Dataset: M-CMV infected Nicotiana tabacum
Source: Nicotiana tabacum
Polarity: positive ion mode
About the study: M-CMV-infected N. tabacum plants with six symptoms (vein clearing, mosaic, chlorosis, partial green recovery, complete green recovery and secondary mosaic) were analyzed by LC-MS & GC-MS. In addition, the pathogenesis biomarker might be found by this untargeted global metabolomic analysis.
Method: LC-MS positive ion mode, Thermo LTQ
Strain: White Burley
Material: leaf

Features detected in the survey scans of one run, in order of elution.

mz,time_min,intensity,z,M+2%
228.1,0.71,3.8e4,1,13
342.1,0.71,2.7e4,-,-
220.1,0.71,2.2e4,-,-
159.1,0.71,2.2e4,-,-
304.2,0.71,1.5e4,-,-
414.2,0.71,1.2e4,1,-
222.1,0.71,2.8e4,-,-
256.2,0.71,2.2e4,-,-
137.1,0.72,5.4e4,-,-
129.0,0.72,3.4e4,-,-
100.1,0.72,2.4e4,-,-
298.2,0.72,1.4e4,-,-
165.1,0.72,2.6e4,-,-
161.1,0.73,2.7e4,-,-
154.1,0.73,2.5e4,-,-
269.2,0.73,1.8e4,-,-
111.0,0.73,1.6e4,-,-
110.1,0.73,1.6e4,-,-
91.9,0.73,1.0e4,-,-
284.2,0.73,9.6e3,-,-
373.4,0.74,5.1e4,-,-
125.0,0.74,1.3e4,-,-
108.1,0.74,1.0e4,-,-
236.2,0.74,9.9e3,-,-
150.1,0.74,4.5e4,-,-
532.3,0.74,1.8e4,1,-
337.0,0.74,1.1e4,-,-
850.0,0.75,2.0e4,1,-
308.0,0.76,3.9e4,-,-
235.2,0.76,3.6e4,-,-
255.1,0.76,2.1e4,-,-
340.2,0.76,1.2e4,-,-
369.5,0.76,1.1e4,-,-
492.2,0.76,9.5e3,-,-
143.1,0.77,1.9e4,-,-
372.2,0.78,2.7e4,-,-
371.3,0.78,1.4e4,-,-
244.2,0.78,1.7e4,-,-
225.0,0.79,3.4e4,-,-
277.3,0.80,1.1e4,-,-
184.1,0.81,5.2e4,-,-
224.2,0.81,2.2e4,-,-
215.1,0.81,1.5e4,-,-
274.2,0.81,1.4e4,-,-
401.2,0.81,1.4e4,-,-
302.1,0.81,1.3e4,-,-
402.0,0.81,1.1e4,-,-
287.2,0.81,5.4e4,1,-
365.3,0.82,1.8e4,1,20
522.2,0.82,1.7e4,1,-
703.3,0.82,1.1e4,1,-
343.0,0.82,1.1e4,-,-
738.1,0.82,3.1e4,1,8
677.0,0.82,2.2e4,-,-
325.0,0.82,1.8e4,-,-
269.2,0.82,1.7e4,-,-
396.1,0.82,1.7e4,1,-
123.1,0.82,1.4e4,-,-
445.3,0.83,1.2e4,-,-
246.3,0.84,4.5e4,-,-
380.0,0.84,1.4e4,-,-
190.1,0.84,1.3e4,-,-
264.3,0.85,2.9e4,-,-
283.1,0.85,2.4e4,-,-
301.3,0.85,1.2e4,-,-
247.4,0.86,1.9e4,-,-
247.8,0.87,5.1e4,-,-
182.1,0.87,3.2e4,-,-
240.1,0.87,1.9e4,-,-
172.1,0.87,4.8e4,-,-
173.1,0.87,1.5e4,-,-
584.0,0.87,1.4e4,-,-
293.2,0.87,1.2e4,-,-
436.8,0.88,3.6e4,-,-
267.2,0.88,2.7e4,1,-
166.2,0.88,2.6e4,-,-
344.2,0.88,9.9e3,-,-
206.2,0.89,2.4e4,-,-
236.2,0.89,1.3e4,-,-
288.1,0.89,1.1e4,-,-
642.9,0.89,1.1e4,1,-
340.2,0.89,4.2e4,-,-
157.0,0.89,4.0e4,-,-
221.1,0.89,1.2e4,-,-
325.1,0.90,2.0e4,-,-
320.0,0.90,1.6e4,-,-
369.0,0.91,4.9e4,1,-
220.1,0.91,1.9e4,-,-
209.0,0.91,1.3e4,-,-
271.2,0.91,1.3e4,-,-
132.1,0.91,3.5e4,-,-
284.2,0.93,3.4e4,1,-
217.1,0.93,2.4e4,-,-
341.2,0.93,1.4e4,-,-
441.0,0.93,1.1e4,-,-
212.1,0.93,1.6e4,-,-
266.0,0.95,9.7e3,-,-
235.0,0.96,2.4e4,-,-
234.1,0.96,1.5e4,-,-
191.1,0.96,1.3e4,-,-
192.1,0.96,2.3e4,-,-
220.1,0.97,5.8e4,-,-
300.2,0.97,1.6e4,-,-
275.2,0.97,1.1e4,-,-
96.0,0.98,9.8e3,-,-
446.1,0.98,9.6e3,-,-
219.2,0.99,4.5e4,-,-
174.1,0.99,2.5e4,-,-
100.0,0.99,2.4e4,-,-
218.2,0.99,1.2e4,-,-
346.0,1.01,2.6e4,1,-
238.1,1.02,2.0e4,-,-
298.2,1.02,1.2e4,-,-
91.0,1.03,3.3e4,-,-
253.1,1.04,1.6e4,-,-
254.0,1.04,1.0e4,-,-
87.0,1.05,4.7e4,-,-
128.1,1.05,2.6e4,-,-
235.0,1.06,1.8e4,-,-
430.1,1.06,1.5e4,-,-
233.2,1.06,1.0e4,-,-
427.0,1.06,3.7e4,1,8
222.0,1.06,1.7e4,-,-
317.5,1.07,1.3e4,-,-
447.9,1.08,3.4e4,-,-
243.0,1.08,2.2e4,-,-
438.0,1.08,1.0e4,-,-
518.0,1.09,2.9e4,-,-
284.0,1.09,2.3e4,-,-
226.0,1.11,3.1e4,-,-
476.1,1.11,2.0e4,-,-
358.2,1.11,1.6e4,-,-
608.0,1.11,1.1e4,-,-
661.8,1.11,4.5e4,1,23
169.1,1.11,4.3e4,-,-
430.9,1.11,4.0e4,1,9
107.1,1.11,2.8e4,-,-
175.1,1.11,2.4e4,-,-
510.9,1.11,2.2e4,-,-
414.8,1.11,1.9e4,-,-
512.1,1.11,1.6e4,-,-
512.9,1.11,1.6e4,1,-
661.1,1.11,1.0e4,-,-
449.1,1.12,2.2e4,1,-
402.8,1.12,1.7e4,1,27
114.1,1.13,3.6e4,-,-
215.2,1.14,4.6e4,1,-
124.1,1.14,2.2e4,-,-
229.2,1.14,4.8e4,1,29
177.1,1.14,1.5e4,-,-
160.1,1.14,1.3e4,-,-
392.1,1.14,1.3e4,1,-
220.2,1.14,1.1e4,-,-
234.1,1.14,1.0e4,-,-
300.2,1.14,1.0e4,-,-
344.2,1.15,2.4e4,1,-
341.0,1.15,1.9e4,-,-
418.1,1.15,1.8e4,1,15
206.2,1.15,1.3e4,-,-
316.2,1.15,1.1e4,-,-
286.2,1.16,2.8e4,-,-
308.2,1.16,3.9e4,1,10
624.2,1.16,9.8e3,-,-
195.2,1.17,5.4e4,-,-
362.9,1.17,4.9e4,-,-
440.8,1.17,4.9e4,1,-
589.1,1.17,4.8e4,-,-
423.2,1.17,4.5e4,1,17
132.1,1.17,2.5e4,-,-
591.3,1.17,2.2e4,-,-
592.6,1.17,1.9e4,-,-
275.7,1.17,1.1e4,-,-
319.2,1.17,9.9e3,-,-
314.1,1.18,5.9e4,-,-
638.3,1.18,3.4e4,-,-
155.3,1.18,1.3e4,-,-
430.4,1.18,1.1e4,-,-
236.9,1.18,1.4e4,-,-
209.1,1.19,1.0e4,-,-
120.1,1.20,1.1e4,-,-
360.4,1.20,2.2e4,-,-
323.3,1.21,2.4e4,-,-
282.2,1.22,1.2e4,-,-
638.2,1.22,1.0e4,-,-
80.2,1.23,1.7e4,-,-
363.2,1.23,1.5e4,-,-
110.2,1.23,1.1e4,-,-
110.9,1.24,2.2e4,-,-
144.2,1.25,2.6e4,-,-
315.1,1.25,1.1e4,-,-
172.1,1.26,5.3e4,1,23
138.1,1.26,3.5e4,-,-
215.1,1.26,1.8e4,-,-
160.2,1.26,3.0e4,-,-
352.2,1.26,2.6e4,-,-
193.1,1.26,2.0e4,-,-
190.1,1.26,1.7e4,-,-
292.2,1.27,1.3e4,-,-
225.1,1.27,1.0e4,-,-
323.9,1.28,3.6e4,-,-
